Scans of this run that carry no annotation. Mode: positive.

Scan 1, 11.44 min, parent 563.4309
HIGH (>20%): m/z 561.316, 563.433
MID (5-20%): m/z 141.058, 142.134, 162.051, 184.972, 185.166, 281.320, 310.300, 339.189, 393.101, 451.301, 515.323, 517.586

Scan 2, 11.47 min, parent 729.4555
HIGH (>20%): m/z 210.078, 225.075, 658.502, 661.464, 662.468, 666.531
MID (5-20%): m/z 173.152, 226.080, 340.215, 382.224, 554.403, 601.445, 659.514, 663.484

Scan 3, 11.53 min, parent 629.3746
HIGH (>20%): m/z 629.375
MID (5-20%): m/z 89.018, 101.093, 140.970, 163.002, 190.929, 215.121, 226.956, 232.076, 462.028, 498.283, 542.532, 592.560, 627.608

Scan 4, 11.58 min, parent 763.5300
HIGH (>20%): m/z 125.081, 164.006, 184.072, 265.106, 701.503, 761.517, 763.534
MID (5-20%): m/z 124.083, 130.095, 185.075, 266.109, 288.121, 759.540, 760.576

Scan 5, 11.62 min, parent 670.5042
HIGH (>20%): m/z 670.503
MID (5-20%): m/z 446.251, 558.376, 559.389
LOW (<5%): m/z 89.056, 121.059, 203.149, 265.171, 296.140, 337.231, 428.241, 464.072, 558.470, 560.384

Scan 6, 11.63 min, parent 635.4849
HIGH (>20%): m/z 635.486
MID (5-20%): m/z 59.915, 247.163, 263.084, 265.272, 268.301, 295.193, 391.348, 510.573, 522.395, 632.595, 633.431, 633.464, 633.602

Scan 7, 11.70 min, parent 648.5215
HIGH (>20%): m/z 176.110, 204.138, 205.138, 249.135, 276.124
MID (5-20%): m/z 92.981, 121.060, 136.055, 181.050, 199.059, 202.120, 203.126, 250.141, 277.129

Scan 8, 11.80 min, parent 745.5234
HIGH (>20%): m/z 109.100, 157.122, 184.073, 575.434, 603.538, 604.540, 605.551, 606.551, 742.497, 745.520
MID (5-20%): m/z 133.067, 235.153, 263.230, 267.270

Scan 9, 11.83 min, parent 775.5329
HIGH (>20%): m/z 775.531
MID (5-20%): m/z 120.964, 127.095, 184.072, 187.116, 205.111, 247.050, 267.079, 268.105, 411.260, 603.500, 663.409, 771.634, 772.615

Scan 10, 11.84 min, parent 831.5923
HIGH (>20%): m/z 184.070, 247.163, 775.665, 831.587
MID (5-20%): m/z 124.085, 125.090, 245.148, 265.271, 318.181, 383.154, 398.188, 640.524, 701.268, 773.505

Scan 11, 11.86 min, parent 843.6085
HIGH (>20%): m/z 101.070, 203.123, 324.167, 843.606
MID (5-20%): m/z 51.924, 83.047, 86.090, 87.040, 293.097, 365.149, 380.152, 462.014, 783.588, 784.597

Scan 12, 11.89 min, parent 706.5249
HIGH (>20%): m/z 124.083, 594.402, 595.404, 706.525
MID (5-20%): m/z 124.101, 224.114, 269.256, 357.069, 362.213, 532.360, 548.391, 575.428, 703.508, 704.504

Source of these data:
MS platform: maXis
Sample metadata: run type: blank
Study: 3D WinCF Tubes
